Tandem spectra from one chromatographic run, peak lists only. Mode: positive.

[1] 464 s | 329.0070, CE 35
[
288.0933  100
252.9954  37
286.0325  33
311.1689  32
310.2286  26
283.1885  18
217.1154  15
267.1195  15
285.0603  13
305.8154  12
]

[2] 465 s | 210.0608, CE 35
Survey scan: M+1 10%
[
192.9348  100
175.0261  5
]

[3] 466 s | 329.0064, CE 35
[
288.0132  100
311.0314  45
310.1032  44
282.9767  36
250.9832  36
305.7723  28
253.0066  26
285.0230  24
286.1352  24
217.0127  18
]

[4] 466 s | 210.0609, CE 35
[
192.9404  100
175.0232  6
]

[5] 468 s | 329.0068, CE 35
[
310.7271  100
288.0088  95
252.9571  70
284.9721  51
283.0695  47
286.2932  39
250.8813  24
319.7973  17
267.0323  16
222.9442  12
]

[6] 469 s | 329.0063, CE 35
[
288.0707  100
310.9745  62
286.1892  48
253.0913  33
283.2470  27
251.0125  23
285.1018  22
181.0339  22
309.9690  20
266.9764  18
]

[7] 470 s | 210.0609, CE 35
[
192.9484  100
174.9703  5
]

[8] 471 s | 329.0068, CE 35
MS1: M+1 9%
[
287.8717  100
286.0083  70
311.0176  56
251.0365  45
285.0682  44
252.9891  38
310.1635  36
283.1685  32
319.7469  19
267.1354  16
]

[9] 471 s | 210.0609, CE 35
[
192.9200  100
175.0592  6
]

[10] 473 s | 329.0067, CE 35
[
288.0189  100
311.1358  55
286.2017  50
253.0135  50
283.0483  31
251.1566  17
232.7849  16
266.9861  16
287.0643  13
305.7651  13
]

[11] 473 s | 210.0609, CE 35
[
192.8751  100
175.0633  6
]

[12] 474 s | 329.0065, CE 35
[
286.1125  100
288.0547  64
283.3000  47
252.9312  46
310.9620  45
310.1185  26
285.1638  26
306.1111  14
251.0521  14
257.1887  10
]

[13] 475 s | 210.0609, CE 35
[
192.9334  100
174.9782  5
]

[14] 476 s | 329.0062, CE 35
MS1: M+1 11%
[
287.9963  100
252.9637  49
286.0723  46
251.0255  28
311.1522  24
310.2532  23
239.0618  15
284.9764  14
187.2089  12
283.3344  11
]

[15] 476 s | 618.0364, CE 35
[
427.0004  100
439.0028  29
600.4926  12
425.8307  10
409.0835  7
559.1044  6
318.9666  5
522.3096  5
336.8731  4
411.0211  3
]

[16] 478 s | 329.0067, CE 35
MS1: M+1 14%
[
288.0074  100
252.8982  92
285.0926  53
283.0331  43
251.0126  42
286.0596  38
311.1857  30
174.9446  25
176.9391  24
238.9253  23
]

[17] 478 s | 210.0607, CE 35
[
192.9739  100
175.0436  6
]

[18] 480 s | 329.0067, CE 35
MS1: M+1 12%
[
288.0292  100
286.0565  62
311.0977  56
252.9958  45
285.0453  42
267.1252  38
238.9663  31
283.1781  28
310.1733  23
268.7264  23
]

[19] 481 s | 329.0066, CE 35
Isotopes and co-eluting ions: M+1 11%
[
288.0285  100
286.1185  100
283.1456  97
253.0449  67
285.1078  43
250.7819  42
311.1400  42
268.9706  34
239.0567  30
265.0216  19
]

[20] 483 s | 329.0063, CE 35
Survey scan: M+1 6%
[
288.0415  100
252.7695  87
283.1310  79
310.9225  58
285.9679  49
305.9711  33
287.2163  32
284.9959  30
250.9648  26
239.0573  24
]

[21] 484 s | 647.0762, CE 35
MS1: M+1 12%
[
439.0299  100
455.0068  47
420.9417  11
437.0884  4
402.8053  2
]

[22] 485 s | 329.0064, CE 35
[
287.9672  100
252.9036  69
311.0676  60
286.0670  36
251.0242  28
310.1930  27
283.0695  27
285.1022  25
175.1318  13
300.9988  13
]

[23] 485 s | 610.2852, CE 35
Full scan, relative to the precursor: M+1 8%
[
448.1856  100
397.2605  95
398.2833  23
577.2099  22
449.3204  21
436.1336  15
195.1452  14
365.2388  12
368.1570  11
578.3198  10
]

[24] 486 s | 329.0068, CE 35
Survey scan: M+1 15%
[
288.0427  100
311.1724  98
252.9728  59
251.0716  44
286.0836  38
285.1396  35
267.0178  22
283.0628  19
174.8912  18
305.8235  14
]

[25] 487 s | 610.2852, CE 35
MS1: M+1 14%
[
448.2116  100
397.2765  96
577.3460  24
398.2881  24
449.1989  23
195.1725  16
436.2244  15
365.2526  12
368.1823  10
578.4081  8
]

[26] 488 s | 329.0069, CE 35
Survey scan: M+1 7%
[
287.8841  100
252.9620  78
285.0002  65
286.1081  43
311.2794  41
283.0463  40
251.0621  27
305.8661  26
267.0346  22
269.0792  19
]

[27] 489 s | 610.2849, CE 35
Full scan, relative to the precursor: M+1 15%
[
448.2353  100
397.2599  97
398.3526  22
577.2737  21
449.2144  21
195.1560  14
436.1467  14
365.2241  13
368.1886  11
578.2824  9
]

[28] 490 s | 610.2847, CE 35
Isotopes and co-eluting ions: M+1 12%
[
448.2433  100
397.2198  97
398.1999  24
577.2882  22
449.2585  22
195.0784  15
436.1754  13
365.1463  10
368.2368  9
578.3548  9
]

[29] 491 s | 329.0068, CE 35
[
252.9294  100
287.9683  98
311.0835  81
286.0670  52
283.0080  48
284.8438  36
266.9318  28
238.9808  22
250.9193  22
319.6639  19
]

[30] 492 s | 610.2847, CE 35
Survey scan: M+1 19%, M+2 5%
[
448.1901  100
397.2454  93
398.3383  23
577.3022  21
449.1932  21
195.1121  15
436.1838  13
365.2980  12
368.1814  10
578.2447  9
]

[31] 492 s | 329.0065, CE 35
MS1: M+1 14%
[
288.0690  100
310.9557  93
252.9229  86
283.2391  67
250.9908  61
239.0127  38
285.0375  33
286.1342  30
287.3529  25
300.8785  20
]

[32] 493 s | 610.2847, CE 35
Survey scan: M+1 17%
[
448.1810  100
397.2607  96
449.1878  23
398.3109  23
577.3142  20
195.0977  14
436.1894  14
365.2691  12
368.1574  11
578.3671  8
]

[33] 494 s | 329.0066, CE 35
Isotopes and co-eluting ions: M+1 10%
[
287.9578  100
283.0347  84
252.9292  64
285.1716  62
311.0738  54
251.1367  44
286.1245  40
266.9669  33
268.8557  31
310.1624  28
]

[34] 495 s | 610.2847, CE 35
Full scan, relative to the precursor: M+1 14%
[
448.2089  100
397.2260  96
398.2184  27
449.3072  27
577.2439  21
436.1542  16
195.2041  15
365.2669  12
368.2001  10
578.3633  10
]

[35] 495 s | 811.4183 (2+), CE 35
[
736.6032  100
679.8454  30
680.5527  29
788.1402  20
737.5103  18
1164.5575  18
666.0759  13
722.6462  12
1165.5731  11
801.7291  8
]

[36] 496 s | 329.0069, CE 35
[
288.0297  100
252.9791  98
285.0634  56
311.1057  49
286.0170  46
251.0490  45
238.8849  26
266.9935  24
272.7298  20
269.0972  20
]

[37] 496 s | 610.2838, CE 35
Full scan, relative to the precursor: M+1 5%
[
397.2215  100
448.2044  97
398.1987  26
577.2495  23
449.3046  22
436.1400  18
195.0684  16
368.1375  10
365.2257  10
578.2914  9
]

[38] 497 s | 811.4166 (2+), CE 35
[
736.5795  100
679.8617  31
680.5462  30
737.4692  20
1164.5009  17
788.1142  16
722.5709  14
665.9651  12
1165.5321  10
793.1522  8
]

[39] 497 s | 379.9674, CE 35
[
311.9910  100
335.9249  56
311.1714  36
309.9857  8
]

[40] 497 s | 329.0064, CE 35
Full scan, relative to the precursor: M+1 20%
[
287.8728  100
252.9393  99
311.2411  72
250.9831  64
283.0165  59
238.9109  42
285.3160  41
286.1968  41
269.0006  38
174.9458  34
]

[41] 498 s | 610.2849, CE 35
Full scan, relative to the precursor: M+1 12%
[
448.1561  100
397.2209  99
398.2423  26
577.2800  24
449.1925  22
195.1611  15
436.1724  12
365.2526  12
368.1802  11
578.2444  9
]

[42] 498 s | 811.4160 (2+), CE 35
[
736.5763  100
680.0948  51
788.1290  19
737.5270  17
1164.5651  15
666.0746  13
1165.5833  12
681.0507  10
723.1356  9
722.3720  8
]

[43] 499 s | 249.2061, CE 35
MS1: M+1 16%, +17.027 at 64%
[
172.9890  100
115.0870  34
230.9911  20
116.9731  15
205.0879  11
101.0775  6
203.0248  5
187.0260  5
175.1586  4
151.0991  3
]

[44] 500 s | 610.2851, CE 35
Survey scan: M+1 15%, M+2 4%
[
448.1705  100
397.2346  95
398.2419  26
449.2261  26
577.2555  21
195.0560  14
436.2188  14
368.3080  10
578.2153  10
365.2427  10
]

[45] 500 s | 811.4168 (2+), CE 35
[
737.0726  100
736.3397  85
680.0894  77
1164.5588  26
787.8309  23
666.0969  20
788.5587  18
1165.5752  17
680.9995  14
1065.5354  14
]

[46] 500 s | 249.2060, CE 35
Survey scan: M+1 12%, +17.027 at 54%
[
173.1946  100
115.0716  36
231.0178  16
175.1062  8
101.1162  6
205.2016  3
191.0821  2
]

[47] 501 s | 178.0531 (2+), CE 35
[
88.0825  100
143.0037  3
160.0469  3
136.0470  2
]

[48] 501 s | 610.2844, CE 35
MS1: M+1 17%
[
397.2333  100
448.1806  100
398.2410  27
449.2209  25
577.2986  24
195.2014  14
436.2125  13
365.2245  12
578.2620  10
368.1521  9
]

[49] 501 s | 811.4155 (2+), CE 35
[
736.6010  100
680.0853  42
737.3878  16
788.0688  15
1165.5359  10
1164.5537  10
722.6115  10
666.5046  9
681.0364  9
788.8199  8
]

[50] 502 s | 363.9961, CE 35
[
346.0879  100
217.0997  62
274.1220  62
319.9165  57
152.0909  43
347.1313  29
317.9085  22
229.2645  22
341.7549  21
291.9545  20
]

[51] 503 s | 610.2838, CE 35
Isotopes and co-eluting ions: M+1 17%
[
448.1990  100
397.2761  94
398.3804  27
449.2123  25
577.2873  20
436.1127  14
195.0670  13
365.2297  12
368.1314  11
578.2332  10
]

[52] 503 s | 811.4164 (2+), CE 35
[
737.0401  100
736.3050  98
680.5466  56
679.7842  50
788.1316  28
1164.5503  25
722.6907  24
1165.5244  17
1221.5524  13
793.1807  13
]

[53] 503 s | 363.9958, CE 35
[
345.8097  100
274.0533  88
319.9023  88
217.1334  53
152.1100  50
318.0032  34
340.8223  32
302.2131  31
304.0153  31
258.0099  23
]

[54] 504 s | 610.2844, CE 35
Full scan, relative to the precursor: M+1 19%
[
448.2275  100
397.2682  96
449.2695  26
577.3083  23
398.2817  22
195.0572  16
436.1982  14
368.1943  11
365.2214  10
578.3492  9
]

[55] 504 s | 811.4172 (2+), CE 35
[
737.0889  100
736.2897  96
680.1190  80
1164.5931  30
666.0704  19
787.8658  18
788.6257  17
681.0269  16
723.0294  15
1165.5967  15
]

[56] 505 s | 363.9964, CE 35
[
273.9170  100
345.9173  78
320.0215  58
151.9815  49
217.1908  33
231.1493  21
304.0073  20
317.8351  19
346.8907  18
301.9694  17
]

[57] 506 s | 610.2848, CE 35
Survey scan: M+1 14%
[
448.2292  100
397.1925  80
449.3364  36
398.3138  32
577.3046  17
436.2065  13
365.2628  12
195.0749  12
578.3420  11
368.3752  10
]

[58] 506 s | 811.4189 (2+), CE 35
[
737.0088  100
736.3163  97
680.0870  84
788.1503  35
1164.5465  32
722.6381  24
681.0190  19
1165.5408  18
666.5482  15
665.8165  15
]

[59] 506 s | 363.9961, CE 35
[
274.0372  100
345.9403  95
217.0944  51
320.0317  38
345.1441  36
315.8651  32
341.1064  31
272.1462  29
301.9832  28
230.9907  25
]

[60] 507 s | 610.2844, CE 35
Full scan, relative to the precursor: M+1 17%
[
448.1998  100
397.2450  95
398.2510  24
577.3050  23
449.2183  21
436.0989  16
195.0843  14
365.2405  11
368.1759  9
578.3699  9
]

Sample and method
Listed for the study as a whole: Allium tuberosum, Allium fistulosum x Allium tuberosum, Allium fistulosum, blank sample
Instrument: LTQ-FT (Thermo Fisher Scientific)
Run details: tissue: leaf; cultivar: Nakamidori; organism: Allium fistulosum x Allium tuberosum
Data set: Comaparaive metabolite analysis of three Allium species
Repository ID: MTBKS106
